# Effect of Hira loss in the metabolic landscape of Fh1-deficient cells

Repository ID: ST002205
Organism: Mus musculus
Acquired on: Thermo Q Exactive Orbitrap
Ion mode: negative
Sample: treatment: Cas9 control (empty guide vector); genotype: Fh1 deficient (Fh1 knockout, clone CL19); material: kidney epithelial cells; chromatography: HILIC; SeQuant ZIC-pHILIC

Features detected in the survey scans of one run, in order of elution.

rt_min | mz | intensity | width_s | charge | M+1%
6.67 | 154.037 | 9.2e5 | 29 | - | -
6.67 | 181.062 | 1.7e5 | 20 | - | -
6.67 | 173.829 | 1.6e5 | 16 | - | -
6.67 | 329.125 | 7.4e4 | 36 | - | -
6.67 | 503.208 | 7.3e4 | 22 | - | -
6.67 | 72.993 | 6.9e4 | 9 | - | -
6.69 | 260.981 | 5.7e5 | 22 | - | -
6.69 | 258.983 | 5.5e5 | 21 | - | -
6.69 | 170.834 | 4.8e5 | 31 | - | -
6.69 | 178.840 | 1.4e5 | 29 | - | -
6.69 | 127.026 | 1.2e5 | 23 | - | -
6.69 | 175.061 | 8.9e4 | 28 | - | -
6.69 | 271.083 | 6.7e4 | 21 | - | -
6.71 | 129.092 | 9.1e5 | 12 | - | -
6.71 | 215.056 | 4.9e5 | 56 | - | -
6.71 | 310.130 | 3.3e5 | 41 | - | -
6.71 | 311.114 | 3.0e5 | 38 | - | -
6.71 | 229.072 | 2.8e5 | 203 | - | -
6.71 | 256.060 | 2.4e5 | 17 | - | -
6.71 | 130.957 | 1.6e5 | 31 | - | -
6.71 | 242.104 | 1.2e5 | 44 | - | -
6.71 | 440.166 | 1.2e5 | 15 | - | -
6.71 | 326.125 | 8.0e4 | 30 | - | -
6.73 | 284.034 | 1.0e5 | 7 | - | -
6.73 | 134.047 | 7.5e4 | 29 | - | -
6.73 | 385.151 | 7.2e4 | 8 | - | -
6.74 | 197.808 | 1.1e5 | 23 | - | -
6.74 | 258.057 | 8.8e4 | 14 | - | -
6.76 | 323.080 | 3.8e5 | 22 | - | -
6.76 | 136.892 | 3.5e5 | 41 | - | -
6.76 | 71.014 | 2.5e5 | 3 | - | -
6.76 | 216.088 | 1.8e5 | 35 | - | -
6.76 | 295.008 | 8.6e4 | 21 | - | -
6.76 | 573.064 | 6.8e4 | 9 | - | -
6.78 | 322.083 | 1.3e5 | 10 | - | -
6.78 | 330.157 | 6.9e4 | 20 | - | -
6.80 | 85.029 | 4.0e5 | 42 | - | -
6.80 | 457.146 | 2.3e5 | 43 | - | -
6.80 | 261.056 | 1.3e5 | 35 | - | -
6.80 | 125.025 | 1.2e5 | 47 | - | -
6.80 | 404.189 | 9.2e4 | 20 | - | -
6.80 | 311.134 | 7.1e4 | 23 | - | -
6.82 | 134.865 | 9.2e5 | 51 | - | -
6.82 | 136.863 | 4.0e5 | 58 | - | -
6.82 | 152.872 | 2.6e5 | 41 | - | -
6.82 | 293.011 | 2.0e5 | 24 | - | -
6.82 | 284.031 | 1.7e5 | 10 | - | -
6.82 | 135.895 | 1.3e5 | 35 | - | -
6.82 | 242.053 | 9.0e4 | 19 | - | -
6.82 | 190.016 | 8.8e4 | 146 | - | -
6.82 | 257.067 | 8.3e4 | 34 | - | -
6.82 | 271.120 | 8.1e4 | 19 | - | -
6.82 | 445.084 | 8.0e4 | 9 | - | -
6.84 | 215.042 | 5.2e5 | 18 | - | -
6.84 | 71.014 | 2.4e5 | 5 | - | -
6.84 | 215.050 | 1.2e5 | 20 | - | -
6.84 | 548.061 | 1.1e5 | 15 | - | -
6.86 | 214.951 | 1.1e5 | 21 | - | -
6.86 | 198.078 | 6.9e4 | 10 | - | -
6.88 | 92.928 | 4.5e5 | 14 | - | -
6.88 | 279.040 | 1.1e5 | 32 | - | -
6.88 | 472.082 | 8.2e4 | 15 | - | -
6.88 | 299.114 | 8.1e4 | 21 | - | -
6.90 | 113.025 | 5.6e5 | 23 | - | -
6.90 | 215.023 | 5.6e5 | 23 | - | -
6.90 | 215.025 | 5.0e5 | 21 | - | -
6.90 | 180.060 | 2.4e5 | 14 | - | -
6.90 | 215.019 | 2.1e5 | 21 | - | -
6.90 | 217.019 | 2.0e5 | 21 | - | -
6.90 | 246.110 | 2.0e5 | 48 | - | -
6.90 | 217.022 | 1.3e5 | 21 | - | -
6.90 | 204.056 | 1.2e5 | 12 | - | -
6.90 | 247.041 | 1.2e5 | 21 | - | -
6.90 | 507.056 | 1.1e5 | 14 | - | -
6.90 | 215.118 | 9.9e4 | 16 | - | -
6.90 | 403.083 | 8.5e4 | 7 | - | -
6.90 | 217.016 | 8.0e4 | 13 | - | -
6.92 | 71.014 | 2.6e5 | 13 | - | -
6.92 | 470.084 | 1.8e5 | 18 | - | -
6.92 | 279.099 | 9.5e4 | 21 | - | -
6.92 | 424.156 | 9.4e4 | 7 | - | -
6.94 | 471.080 | 4.1e5 | 20 | - | -
6.94 | 245.044 | 3.9e5 | 29 | - | -
6.94 | 549.058 | 2.3e5 | 18 | - | -
6.94 | 259.083 | 1.6e5 | 36 | - | -
6.94 | 555.156 | 8.8e4 | 12 | - | -
6.94 | 668.234 | 7.0e4 | 34 | - | -
6.96 | 360.012 | 7.2e5 | 23 | - | -
6.96 | 205.053 | 3.6e5 | 23 | - | -
6.96 | 354.033 | 2.6e5 | 14 | - | -
6.96 | 360.131 | 2.1e5 | 13 | - | -
6.96 | 422.160 | 1.5e5 | 31 | - | -
6.96 | 149.046 | 1.5e5 | 21 | - | -
6.96 | 331.150 | 1.4e5 | 20 | - | -
6.96 | 245.067 | 1.0e5 | 28 | - | -
6.96 | 285.035 | 8.6e4 | 24 | - | -
6.96 | 285.098 | 7.1e4 | 19 | - | -
6.96 | 355.141 | 6.9e4 | 32 | - | -
6.96 | 72.993 | 6.9e4 | 8 | - | -
6.98 | 438.986 | 3.2e5 | 22 | - | -
6.98 | 180.060 | 2.0e5 | 7 | - | -
6.98 | 194.119 | 1.4e5 | 36 | - | -
6.98 | 325.185 | 1.2e5 | 9 | - | -
6.98 | 327.109 | 1.2e5 | 12 | - | -
6.98 | 303.086 | 9.6e4 | 23 | - | -
6.98 | 437.989 | 7.9e4 | 22 | - | -
6.98 | 312.146 | 6.9e4 | 17 | - | -
6.98 | 450.117 | 6.9e4 | 20 | - | -
6.99 | 318.011 | 6.8e5 | 22 | - | -
6.99 | 391.155 | 3.1e5 | 17 | - | -
6.99 | 296.115 | 2.0e5 | 42 | - | -
6.99 | 273.102 | 1.8e5 | 34 | - | -
6.99 | 244.120 | 1.4e5 | 24 | - | -
6.99 | 308.058 | 1.3e5 | 28 | - | -
6.99 | 168.078 | 1.2e5 | 17 | - | -
6.99 | 187.042 | 1.0e5 | 13 | - | -
6.99 | 232.094 | 9.9e4 | 17 | - | -
6.99 | 275.099 | 9.5e4 | 7 | - | -
6.99 | 396.985 | 8.5e4 | 13 | - | -
6.99 | 79.956 | 8.2e4 | 17 | - | -
6.99 | 259.130 | 7.7e4 | 15 | - | -
6.99 | 317.125 | 7.5e4 | 12 | - | -
7.01 | 162.041 | 4.6e5 | 23 | - | -
7.01 | 328.169 | 1.8e5 | 17 | - | -
7.01 | 419.012 | 1.7e5 | 21 | - | -
7.01 | 364.133 | 9.4e4 | 21 | - | -
7.01 | 203.023 | 9.2e4 | 12 | - | -
7.01 | 496.197 | 7.1e4 | 9 | - | -
7.03 | 268.902 | 2.5e5 | 24 | - | -
7.03 | 188.093 | 2.2e5 | 22 | - | -
7.03 | 241.030 | 1.9e5 | 14 | - | -
7.03 | 459.143 | 1.1e5 | 37 | - | -
7.03 | 201.089 | 1.0e5 | 24 | - | -
7.03 | 245.115 | 9.6e4 | 17 | - | -
7.03 | 439.986 | 8.0e4 | 7 | - | -
7.05 | 92.928 | 7.8e5 | 10 | - | -
7.05 | 287.912 | 4.2e5 | 21 | 1 | 13
7.05 | 449.114 | 3.8e5 | 20 | - | -
7.05 | 212.929 | 3.1e5 | 21 | - | -
7.05 | 383.123 | 1.9e5 | 12 | - | -
7.05 | 240.023 | 1.7e5 | 16 | - | -
7.05 | 464.982 | 1.5e5 | 6 | - | -
7.05 | 178.055 | 1.4e5 | 58 | - | -
7.05 | 234.922 | 1.2e5 | 27 | - | -
7.05 | 243.027 | 1.0e5 | 12 | - | -
7.05 | 212.937 | 9.4e4 | 19 | - | -
7.05 | 155.002 | 9.1e4 | 17 | - | -
7.05 | 292.005 | 8.4e4 | 10 | - | -
7.05 | 211.040 | 7.3e4 | 16 | - | -
7.05 | 438.169 | 7.2e4 | 16 | - | -
7.05 | 316.141 | 6.9e4 | 13 | - | -
7.05 | 196.109 | 6.8e4 | 21 | - | -
7.05 | 175.073 | 6.7e4 | 19 | - | -
7.07 | 329.153 | 3.3e5 | 38 | - | -
7.07 | 364.890 | 2.5e5 | 20 | - | -
7.07 | 294.180 | 1.4e5 | 32 | - | -
7.07 | 310.903 | 1.2e5 | 20 | - | -
7.07 | 252.066 | 1.2e5 | 19 | - | -
7.07 | 163.040 | 1.0e5 | 28 | - | -
7.07 | 238.008 | 8.5e4 | 17 | - | -
7.09 | 146.083 | 3.9e5 | 16 | - | -
7.11 | 94.925 | 8.1e5 | 9 | - | -
7.11 | 196.075 | 4.6e5 | 16 | - | -
7.11 | 205.075 | 4.5e5 | 19 | 1 | 12
7.11 | 238.026 | 4.4e5 | 15 | - | -
7.11 | 218.041 | 4.0e5 | 14 | - | -
7.11 | 239.004 | 3.0e5 | 23 | - | -
7.11 | 226.109 | 2.8e5 | 38 | - | -
7.11 | 233.925 | 2.1e5 | 26 | - | -
7.11 | 250.051 | 2.0e5 | 39 | - | -
7.11 | 198.072 | 1.7e5 | 17 | - | -
7.11 | 253.942 | 1.6e5 | 26 | - | -
7.11 | 451.111 | 1.6e5 | 19 | - | -
7.11 | 270.899 | 1.6e5 | 16 | - | -
7.11 | 217.041 | 1.4e5 | 22 | - | -
7.11 | 347.139 | 1.4e5 | 19 | - | -
7.11 | 145.062 | 1.4e5 | 19 | - | -
7.11 | 108.902 | 8.0e4 | 34 | - | -
7.13 | 211.932 | 5.1e5 | 21 | - | -
7.13 | 306.077 | 4.9e5 | 24 | 1 | 14
7.13 | 251.946 | 1.8e5 | 30 | - | -
7.13 | 515.105 | 1.8e5 | 25 | - | -
7.13 | 290.906 | 1.5e5 | 13 | - | -
7.13 | 315.906 | 1.3e5 | 24 | - | -
7.13 | 517.102 | 1.2e5 | 25 | - | -
7.13 | 396.866 | 9.8e4 | 15 | - | -
7.13 | 275.936 | 9.5e4 | 26 | - | -
7.15 | 174.947 | 8.5e5 | 20 | - | -
7.15 | 336.899 | 5.2e5 | 21 | 1 | 25
7.15 | 154.948 | 2.3e5 | 27 | - | -
7.15 | 390.887 | 1.6e5 | 15 | - | -
7.15 | 316.982 | 1.0e5 | 19 | - | -
7.15 | 363.972 | 1.0e5 | 17 | - | -
7.15 | 185.093 | 8.6e4 | 25 | - | -
7.15 | 138.860 | 7.7e4 | 19 | - | -
7.15 | 235.932 | 6.9e4 | 20 | - | -
7.17 | 132.947 | 7.2e5 | 21 | - | -
7.17 | 258.922 | 5.4e5 | 29 | - | -
7.17 | 311.913 | 4.2e5 | 23 | - | -
7.17 | 329.923 | 3.6e5 | 27 | - | -
7.17 | 304.017 | 2.9e5 | 50 | - | -
7.17 | 134.944 | 2.7e5 | 23 | - | -
7.17 | 78.959 | 2.3e5 | 22 | - | -
7.17 | 335.903 | 1.5e5 | 20 | - | -
7.17 | 207.072 | 1.4e5 | 21 | - | -
7.17 | 173.958 | 1.4e5 | 22 | - | -
7.17 | 406.903 | 1.1e5 | 35 | - | -
7.17 | 414.877 | 9.0e4 | 13 | - | -
7.17 | 440.873 | 8.6e4 | 13 | - | -
7.17 | 127.051 | 8.3e4 | 14 | - | -
7.17 | 316.903 | 7.0e4 | 13 | - | -
7.17 | 392.884 | 6.8e4 | 14 | - | -
7.17 | 334.913 | 6.6e4 | 19 | - | -
7.19 | 94.925 | 9.1e5 | 8 | - | -
7.19 | 249.058 | 3.3e5 | 44 | 1 | 17
7.19 | 254.939 | 3.0e5 | 31 | - | -
7.19 | 106.041 | 1.3e5 | 9 | - | -
7.19 | 199.954 | 1.2e5 | 27 | - | -
7.19 | 356.916 | 9.8e4 | 26 | - | -
7.21 | 234.931 | 3.5e5 | 30 | - | -
7.21 | 184.109 | 1.4e5 | 21 | - | -
7.21 | 366.887 | 1.1e5 | 22 | - | -
7.21 | 248.060 | 1.0e5 | 37 | - | -
7.21 | 164.840 | 7.2e4 | 13 | - | -
7.23 | 306.014 | 2.3e5 | 48 | - | -
7.23 | 257.925 | 1.5e5 | 23 | - | -
7.23 | 333.916 | 9.1e4 | 23 | - | -
7.25 | 236.929 | 1.5e5 | 27 | - | -
7.25 | 96.973 | 1.2e5 | 19 | - | -
7.25 | 259.921 | 9.5e4 | 26 | - | -
7.27 | 252.942 | 6.8e5 | 28 | - | -
7.27 | 276.932 | 3.6e5 | 28 | - | -
7.27 | 96.922 | 1.6e5 | 37 | - | -
7.27 | 380.906 | 1.1e5 | 16 | - | -
7.27 | 195.011 | 1.0e5 | 10 | - | -
7.27 | 278.938 | 6.7e4 | 20 | - | -
7.28 | 289.070 | 1.5e5 | 20 | - | -
7.28 | 346.892 | 1.4e5 | 29 | - | -
7.28 | 197.069 | 1.2e5 | 39 | - | -
7.28 | 130.889 | 1.0e5 | 27 | - | -
7.28 | 233.935 | 9.6e4 | 24 | - | -
7.28 | 198.061 | 9.5e4 | 33 | - | -
7.28 | 246.071 | 7.4e4 | 10 | - | -
7.30 | 193.014 | 2.3e5 | 12 | - | -
7.30 | 114.031 | 1.9e5 | 14 | - | -
7.30 | 291.067 | 6.6e4 | 14 | - | -
7.34 | 197.958 | 2.6e5 | 33 | - | -
7.34 | 200.952 | 8.4e4 | 29 | - | -
7.38 | 129.039 | 3.0e5 | 10 | - | -
7.42 | 132.868 | 8.2e5 | 8 | - | -
7.44 | 75.009 | 7.8e5 | 19 | - | -
7.44 | 87.973 | 2.0e5 | 14 | - | -
7.44 | 120.038 | 1.5e5 | 19 | - | -
7.44 | 144.970 | 1.2e5 | 16 | - | -
7.44 | 128.892 | 1.1e5 | 24 | - | -
7.44 | 99.970 | 8.9e4 | 37 | - | -
7.44 | 246.983 | 7.8e4 | 10 | - | -
7.44 | 129.027 | 6.9e4 | 10 | - | -
7.46 | 117.032 | 6.9e4 | 12 | - | -
7.48 | 129.039 | 4.3e5 | 6 | - | -
7.48 | 145.051 | 2.8e5 | 31 | - | -
7.48 | 167.046 | 7.7e4 | 14 | - | -
7.48 | 156.031 | 7.4e4 | 24 | - | -
7.48 | 153.031 | 6.7e4 | 23 | - | -
7.50 | 160.062 | 6.8e5 | 17 | 1 | 9
7.50 | 130.051 | 6.6e5 | 30 | - | -
7.50 | 146.046 | 5.4e5 | 16 | - | -
7.50 | 142.051 | 5.3e5 | 22 | 1 | 8
7.50 | 170.083 | 3.5e5 | 23 | - | -
7.50 | 195.976 | 3.5e5 | 9 | - | -
7.50 | 140.976 | 3.3e5 | 13 | - | -
7.50 | 142.973 | 2.8e5 | 14 | - | -
7.50 | 193.979 | 2.8e5 | 9 | - | -
7.50 | 72.943 | 2.2e5 | 17 | - | -
7.50 | 172.062 | 2.0e5 | 26 | - | -
7.50 | 70.946 | 2.0e5 | 17 | - | -
7.50 | 197.973 | 1.6e5 | 9 | - | -
7.50 | 301.983 | 1.6e5 | 9 | - | -
7.50 | 89.970 | 1.5e5 | 14 | - | -
7.50 | 187.098 | 1.5e5 | 20 | - | -
7.50 | 143.048 | 1.4e5 | 13 | - | -
7.50 | 248.980 | 1.3e5 | 9 | - | -
7.50 | 158.046 | 1.2e5 | 15 | - | -
7.50 | 250.977 | 8.9e4 | 8 | - | -
7.50 | 123.020 | 8.3e4 | 35 | - | -
7.50 | 172.098 | 7.8e4 | 23 | - | -
7.50 | 195.078 | 7.6e4 | 22 | - | -
7.52 | 116.035 | 8.9e5 | 17 | - | -
7.52 | 75.009 | 7.2e5 | 24 | - | -
7.52 | 88.004 | 4.9e5 | 17 | - | -
7.52 | 102.020 | 4.4e5 | 16 | - | -
7.52 | 132.049 | 4.2e5 | 15 | - | -
7.52 | 140.036 | 2.4e5 | 26 | - | -
7.52 | 206.083 | 2.0e5 | 12 | - | -
7.52 | 165.009 | 1.4e5 | 12 | - | -
7.52 | 173.082 | 1.3e5 | 17 | - | -
7.52 | 112.986 | 1.1e5 | 29 | - | -
7.52 | 169.029 | 1.1e5 | 12 | - | -
7.52 | 303.980 | 9.9e4 | 13 | - | -
7.52 | 286.881 | 7.5e4 | 24 | - | -
7.54 | 158.082 | 9.1e5 | 24 | 1 | 10
7.54 | 115.004 | 3.7e5 | 12 | - | -
7.54 | 144.067 | 3.6e5 | 30 | - | -
7.54 | 197.093 | 3.5e5 | 13 | - | -
7.54 | 197.023 | 2.5e5 | 38 | - | -
7.54 | 97.973 | 2.1e5 | 50 | - | -
7.54 | 98.974 | 1.6e5 | 41 | - | -
7.54 | 178.051 | 1.6e5 | 20 | - | -
7.54 | 144.030 | 1.6e5 | 21 | - | -
7.54 | 198.078 | 1.6e5 | 20 | - | -
7.54 | 218.104 | 1.5e5 | 16 | - | -
7.54 | 85.004 | 1.2e5 | 71 | - | -
7.54 | 112.999 | 1.1e5 | 16 | - | -
7.54 | 164.012 | 1.1e5 | 10 | - | -
7.54 | 199.020 | 1.1e5 | 28 | - | -
7.54 | 154.051 | 8.2e4 | 36 | - | -
7.54 | 127.015 | 7.3e4 | 23 | - | -
7.56 | 151.052 | 8.5e4 | 30 | - | -
7.56 | 371.009 | 8.5e4 | 3 | - | -
7.56 | 100.971 | 7.5e4 | 7 | - | -
7.58 | 139.985 | 7.5e5 | 7 | - | -
7.58 | 475.112 | 4.9e5 | 5 | - | -
7.58 | 206.072 | 3.7e5 | 8 | - | -
7.58 | 267.036 | 2.6e5 | 5 | - | -
7.58 | 362.028 | 2.4e5 | 6 | - | -
7.58 | 132.030 | 1.9e5 | 15 | - | -
7.58 | 243.046 | 1.8e5 | 6 | - | -
7.58 | 279.049 | 1.6e5 | 5 | - | -
7.58 | 252.067 | 1.6e5 | 6 | - | -
7.58 | 441.001 | 1.2e5 | 3 | - | -
7.58 | 259.131 | 1.2e5 | 7 | - | -
7.58 | 517.102 | 1.1e5 | 8 | - | -
7.58 | 202.084 | 1.1e5 | 8 | - | -
7.58 | 363.972 | 8.1e4 | 6 | - | -
7.58 | 284.268 | 7.6e4 | 52 | - | -
7.58 | 141.980 | 6.8e4 | 8 | - | -
7.59 | 152.036 | 4.3e5 | 40 | - | -
7.59 | 457.146 | 2.2e5 | 8 | - | -
7.59 | 168.837 | 2.0e5 | 24 | - | -
7.59 | 181.062 | 1.9e5 | 26 | - | -
7.59 | 137.025 | 1.7e5 | 29 | - | -
7.59 | 290.089 | 1.4e5 | 12 | - | -
7.59 | 361.975 | 1.1e5 | 6 | - | -
7.59 | 515.105 | 1.1e5 | 6 | - | -
7.59 | 422.160 | 9.1e4 | 3 | - | -
7.61 | 165.041 | 7.9e5 | 240 | - | -
7.61 | 87.009 | 7.0e5 | 94 | - | -
7.61 | 154.037 | 6.8e5 | 7 | - | -
7.61 | 139.051 | 3.7e5 | 30 | - | -
7.61 | 111.020 | 3.6e5 | 8 | - | -
7.61 | 170.834 | 3.4e5 | 24 | - | -
7.61 | 172.830 | 2.5e5 | 10 | - | -
7.61 | 137.036 | 2.3e5 | 42 | - | -
7.61 | 311.114 | 2.1e5 | 13 | - | -
7.61 | 154.869 | 2.0e5 | 6 | - | -
7.61 | 109.041 | 1.9e5 | 86 | - | -
7.61 | 83.025 | 1.3e5 | 12 | - | -
7.61 | 155.072 | 1.1e5 | 65 | - | -
7.61 | 125.036 | 1.1e5 | 7 | - | -
7.61 | 239.130 | 1.0e5 | 39 | - | -
7.61 | 168.067 | 8.8e4 | 50 | - | -
7.61 | 553.089 | 7.9e4 | 7 | - | -
7.61 | 138.860 | 7.6e4 | 12 | - | -
7.63 | 167.837 | 8.1e5 | 9 | - | -
7.63 | 171.832 | 5.0e5 | 8 | - | -
7.63 | 136.892 | 5.0e5 | 7 | - | -
7.63 | 178.844 | 2.6e5 | 19 | - | -
7.63 | 256.237 | 2.1e5 | 48 | - | -
7.63 | 135.895 | 1.9e5 | 6 | - | -
7.63 | 295.026 | 1.6e5 | 8 | - | -
7.63 | 197.808 | 1.5e5 | 9 | - | -
7.63 | 173.829 | 1.3e5 | 8 | - | -
7.63 | 100.041 | 1.3e5 | 64 | - | -
7.63 | 96.977 | 1.2e5 | 7 | - | -
7.63 | 130.096 | 1.2e5 | 50 | - | -
7.63 | 195.811 | 1.2e5 | 7 | - | -
7.63 | 355.106 | 9.1e4 | 10 | - | -
7.63 | 93.009 | 8.7e4 | 42 | - | -
7.63 | 668.234 | 7.0e4 | 6 | - | -
7.65 | 103.999 | 7.6e5 | 7 | - | -
7.65 | 215.010 | 1.7e5 | 121 | - | -
7.65 | 309.100 | 1.5e5 | 15 | - | -
7.65 | 239.031 | 1.4e5 | 7 | - | -
7.65 | 199.805 | 1.4e5 | 5 | - | -
7.65 | 112.041 | 1.3e5 | 96 | - | -
7.65 | 450.119 | 9.2e4 | 5 | - | -
7.65 | 174.829 | 9.0e4 | 6 | - | -
7.65 | 449.115 | 8.9e4 | 15 | - | -
7.65 | 169.066 | 8.5e4 | 7 | - | -
7.65 | 224.013 | 8.3e4 | 6 | - | -
7.65 | 166.061 | 8.3e4 | 43 | - | -
7.67 | 130.088 | 8.1e5 | 185 | - | -
7.67 | 176.844 | 3.4e5 | 19 | - | -
7.67 | 164.072 | 3.2e5 | 34 | - | -
7.67 | 180.841 | 2.0e5 | 20 | - | -
7.67 | 79.956 | 1.4e5 | 6 | - | -
7.67 | 148.041 | 1.2e5 | 64 | - | -
7.67 | 148.044 | 1.2e5 | 26 | - | -
7.67 | 188.072 | 9.0e4 | 7 | - | -
7.67 | 262.002 | 7.4e4 | 20 | - | -
